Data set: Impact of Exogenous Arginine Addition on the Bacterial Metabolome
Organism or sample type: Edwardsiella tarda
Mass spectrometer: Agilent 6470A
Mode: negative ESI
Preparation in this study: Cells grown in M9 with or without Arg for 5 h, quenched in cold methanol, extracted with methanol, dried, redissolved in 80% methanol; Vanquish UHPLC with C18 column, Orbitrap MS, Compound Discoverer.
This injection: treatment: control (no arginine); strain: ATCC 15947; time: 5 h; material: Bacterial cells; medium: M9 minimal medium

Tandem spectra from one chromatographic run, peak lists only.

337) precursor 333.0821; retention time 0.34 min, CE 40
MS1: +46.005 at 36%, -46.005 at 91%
* 220.029 100
* 220.004 33
* 236.054 23
* 112.579 22
* 73.640 22
* 100.339 21
* 267.356 21
* 109.160 20
* 202.757 19
* 177.372 18
* 55.559 17
* 66.101 17
* 96.355 17

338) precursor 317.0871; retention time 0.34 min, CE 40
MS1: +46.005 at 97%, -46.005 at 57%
* 220.774 100
* 198.804 25
* 95.165 24
* 277.376 22
* 119.350 21
* 77.699 20

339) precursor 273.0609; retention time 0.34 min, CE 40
* 224.819 100
* 52.531 45
* 93.561 44
* 81.290 41
* 212.455 41
* 126.323 41

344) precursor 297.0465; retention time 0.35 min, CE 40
* 297.047 100
* 149.008 50
* 87.008 28
* 264.986 21
* 97.948 12
* 88.889 12
* 97.001 12

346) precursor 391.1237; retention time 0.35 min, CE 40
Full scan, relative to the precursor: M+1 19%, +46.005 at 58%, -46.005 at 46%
* 94.900 100
* 141.186 100
* 268.717 96
* 57.078 92

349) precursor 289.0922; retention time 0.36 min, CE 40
* 220.347 100
* 220.320 40
* 68.997 28
* 60.035 25
* 247.608 24
* 237.487 24
* 91.675 23
* 87.801 21
* 93.306 21
* 120.560 21
* 112.827 20
* 113.524 20
* 79.424 20

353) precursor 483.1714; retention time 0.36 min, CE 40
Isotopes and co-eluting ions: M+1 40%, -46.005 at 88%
* 221.519 100
* 221.545 48
* 302.365 33
* 147.857 29
* 220.246 28
* 192.521 28
* 52.551 28
* 80.753 28

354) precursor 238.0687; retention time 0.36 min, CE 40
* 113.023 100
* 220.618 52
* 173.044 17
* 98.000 13
* 200.671 10

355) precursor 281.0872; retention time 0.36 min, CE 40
* 237.222 100
* 263.201 92
* 59.013 87
* 266.050 85
* 159.970 81
* 253.111 81
* 75.954 76
* 218.135 73

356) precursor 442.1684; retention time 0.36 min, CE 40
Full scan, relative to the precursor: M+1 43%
* 220.441 100
* 125.573 22
* 255.087 20
* 434.555 19
* 221.996 19
* 90.443 17
* 117.224 16
* 135.172 15
* 50.519 15

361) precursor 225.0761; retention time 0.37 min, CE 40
* 141.067 100
* 80.040 98
* 80.046 91

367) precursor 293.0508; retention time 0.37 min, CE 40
* 221.859 100
* 113.023 41
* 201.218 24
* 97.045 22

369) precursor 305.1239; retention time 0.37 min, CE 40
* 99.007 100
* 131.839 51
* 130.849 50
* 154.110 49
* 159.169 49
* 176.914 47
* 174.861 47

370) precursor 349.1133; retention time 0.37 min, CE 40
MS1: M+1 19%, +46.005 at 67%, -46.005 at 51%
* 219.599 100
* 219.573 38
* 280.515 24
* 72.493 22
* 76.920 22
* 174.997 20
* 261.316 19
* 87.445 18
* 247.412 18

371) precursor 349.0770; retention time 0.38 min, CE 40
* 219.442 100
* 303.459 14
* 88.773 13
* 185.747 12
* 79.636 11

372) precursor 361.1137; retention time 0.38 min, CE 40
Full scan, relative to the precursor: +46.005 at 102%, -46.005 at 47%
* 224.821 100
* 291.721 70
* 262.852 69
* 184.002 66

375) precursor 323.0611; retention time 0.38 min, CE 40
* 223.966 100
* 67.468 32
* 166.221 31
* 82.915 29
* 59.348 27
* 56.724 27

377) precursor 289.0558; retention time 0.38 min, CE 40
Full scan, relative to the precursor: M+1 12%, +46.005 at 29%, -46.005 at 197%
* 221.857 100
* 99.008 34
* 274.962 22

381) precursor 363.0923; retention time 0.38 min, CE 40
* 219.677 100
* 219.703 71
* 79.648 29
* 52.974 27
* 58.472 24

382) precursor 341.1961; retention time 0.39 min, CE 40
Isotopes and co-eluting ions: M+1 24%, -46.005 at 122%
* 219.634 100
* 267.124 45
* 341.198 42
* 80.585 17
* 94.673 16
* 62.162 15
* 185.443 14
* 63.559 13

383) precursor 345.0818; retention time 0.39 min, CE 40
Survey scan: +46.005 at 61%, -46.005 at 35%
* 224.827 100
* 281.769 71
* 224.803 63
* 149.133 56

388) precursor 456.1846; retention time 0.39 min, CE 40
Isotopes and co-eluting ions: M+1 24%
* 221.276 100
* 134.197 31
* 63.465 31
* 55.544 29
* 69.430 27
* 101.021 26

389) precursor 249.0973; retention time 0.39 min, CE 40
* 221.909 100
* 107.458 34
* 92.135 33
* 53.847 31
* 62.614 30
* 151.665 29
* 238.332 28
* 137.023 28
* 105.262 27
* 72.185 27
* 84.591 26
* 59.496 25

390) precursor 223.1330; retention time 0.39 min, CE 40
* 218.930 100
* 223.134 41
* 74.989 22
* 149.008 18
* 145.859 12

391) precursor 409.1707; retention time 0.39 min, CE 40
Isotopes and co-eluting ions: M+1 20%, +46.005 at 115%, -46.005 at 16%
* 219.743 100
* 349.413 17
* 119.912 16
* 387.892 15

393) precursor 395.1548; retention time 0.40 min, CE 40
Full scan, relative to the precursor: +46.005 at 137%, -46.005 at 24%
* 219.745 100
* 277.923 17
* 304.173 15
* 272.738 13

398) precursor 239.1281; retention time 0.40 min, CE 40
* 223.028 100
* 221.166 39
* 239.128 23
* 221.191 22
* 149.009 13
* 149.156 12

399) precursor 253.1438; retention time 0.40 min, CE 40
* 253.145 100
* 95.070 56
* 86.084 49
* 56.927 46

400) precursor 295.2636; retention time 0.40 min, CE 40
* 219.231 100
* 295.265 87
* 286.972 15
* 219.870 15
* 87.977 14

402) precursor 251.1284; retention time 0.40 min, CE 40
* 251.128 100
* 221.258 87
* 113.023 63
* 221.232 56
* 223.134 37

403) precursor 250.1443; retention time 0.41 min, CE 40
* 250.144 100
* 219.292 97
* 161.519 15
* 195.127 14
* 183.894 13
* 52.283 13
* 58.521 13
* 107.560 12
* 239.654 12

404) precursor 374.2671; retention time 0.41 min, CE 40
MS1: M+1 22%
* 221.432 100
* 114.281 21
* 52.205 21
* 98.103 20
* 174.575 20
* 60.653 19

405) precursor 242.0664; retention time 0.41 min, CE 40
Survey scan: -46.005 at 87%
* 224.819 100
* 135.920 54

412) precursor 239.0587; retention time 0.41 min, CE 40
* 223.028 100
* 220.866 61
* 94.976 11
* 83.049 10

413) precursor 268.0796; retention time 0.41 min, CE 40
* 224.813 100
* 76.910 75

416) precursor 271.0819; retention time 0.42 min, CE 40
* 222.335 100
* 222.309 69
* 144.979 44
* 83.763 40
* 130.544 39

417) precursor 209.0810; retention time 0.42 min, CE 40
* 143.844 100
* 176.864 98
* 53.985 85

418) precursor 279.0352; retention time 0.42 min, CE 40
* 224.816 100
* 276.331 62

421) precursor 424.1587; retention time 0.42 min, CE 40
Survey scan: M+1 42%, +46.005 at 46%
* 223.839 100
* 403.582 59
* 172.571 58
* 326.400 58
* 90.417 55
* 338.255 55
* 87.695 55
* 79.494 54
* 55.382 54
* 95.242 51
* 151.759 50

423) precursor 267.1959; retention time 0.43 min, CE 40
* 220.187 100
* 60.978 23
* 105.119 21

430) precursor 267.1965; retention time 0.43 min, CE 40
* 267.199 100
* 224.810 34
* 224.831 32
* 190.109 19
* 105.008 18
* 220.847 17

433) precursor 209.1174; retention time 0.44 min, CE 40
* 209.117 100
* 97.072 51
* 163.072 49

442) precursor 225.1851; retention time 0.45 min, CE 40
* 225.185 100
* 66.062 30

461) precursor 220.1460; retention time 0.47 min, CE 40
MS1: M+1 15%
* 220.146 100
* 205.123 25
* 148.052 4
* 171.029 1
* 55.035 1
* 213.132 1

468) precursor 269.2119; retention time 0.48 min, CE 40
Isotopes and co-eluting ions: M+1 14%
* 269.213 100
* 226.096 5
* 145.996 5
* 82.001 4

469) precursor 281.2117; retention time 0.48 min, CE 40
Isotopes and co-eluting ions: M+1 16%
* 281.213 100
* 221.267 33
* 59.013 7
* 172.844 7
* 273.064 7
* 272.947 6

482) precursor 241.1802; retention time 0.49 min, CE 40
* 241.181 100
* 155.021 10

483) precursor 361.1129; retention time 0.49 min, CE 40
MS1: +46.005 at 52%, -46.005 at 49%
* 224.820 100
* 115.001 52
* 50.062 47
* 67.935 46

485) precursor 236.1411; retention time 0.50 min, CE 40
* 236.141 100
* 221.118 29
* 221.818 22
* 151.076 20
* 128.893 8
* 153.934 7
* 120.057 7
* 152.044 7

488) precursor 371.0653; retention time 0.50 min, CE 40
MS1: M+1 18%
* 220.369 100
* 223.028 99
* 220.342 58
* 299.662 29
* 270.450 28
* 65.720 27
* 262.413 27

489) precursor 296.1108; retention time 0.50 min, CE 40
* 149.009 100
* 113.024 63
* 185.177 56
* 94.922 54
* 93.953 53
* 115.029 51
* 110.110 48

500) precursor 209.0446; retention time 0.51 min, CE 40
* 167.856 100
* 162.107 86

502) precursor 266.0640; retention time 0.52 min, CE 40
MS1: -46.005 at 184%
* 219.275 100
* 219.248 83
* 113.024 32
* 235.796 28
* 178.816 27

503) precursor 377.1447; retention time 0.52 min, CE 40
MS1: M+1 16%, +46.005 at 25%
* 223.132 100
* 223.154 99
* 79.018 76
* 287.297 54
* 57.040 52
* 356.383 46
* 143.154 41

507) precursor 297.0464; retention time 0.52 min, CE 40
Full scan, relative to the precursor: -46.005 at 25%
* 297.047 100
* 149.009 72
* 220.758 47
* 220.784 25
* 87.007 24
* 264.985 24
* 281.016 20
* 152.125 16
* 69.948 12

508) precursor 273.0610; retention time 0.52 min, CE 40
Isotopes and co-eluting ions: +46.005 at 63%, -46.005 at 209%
* 223.138 100
* 273.063 44
* 208.166 34
* 159.944 33
* 74.053 32

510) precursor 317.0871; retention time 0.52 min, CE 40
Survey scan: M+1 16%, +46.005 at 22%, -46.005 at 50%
* 224.827 100
* 56.161 59
* 65.691 57
* 50.526 49
* 142.149 48

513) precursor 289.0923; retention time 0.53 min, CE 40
* 222.383 100
* 109.551 33
* 70.803 32
* 188.708 32
* 162.568 30
* 58.427 30

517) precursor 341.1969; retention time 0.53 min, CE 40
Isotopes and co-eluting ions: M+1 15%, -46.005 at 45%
* 341.197 100
* 267.125 92
* 52.687 50
* 151.143 46
* 53.417 46
* 52.557 45
* 96.706 42
* 191.663 40

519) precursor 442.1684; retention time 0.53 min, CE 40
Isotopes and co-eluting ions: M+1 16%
* 221.135 100
* 72.022 22
* 439.509 22
* 339.264 21
* 155.090 20
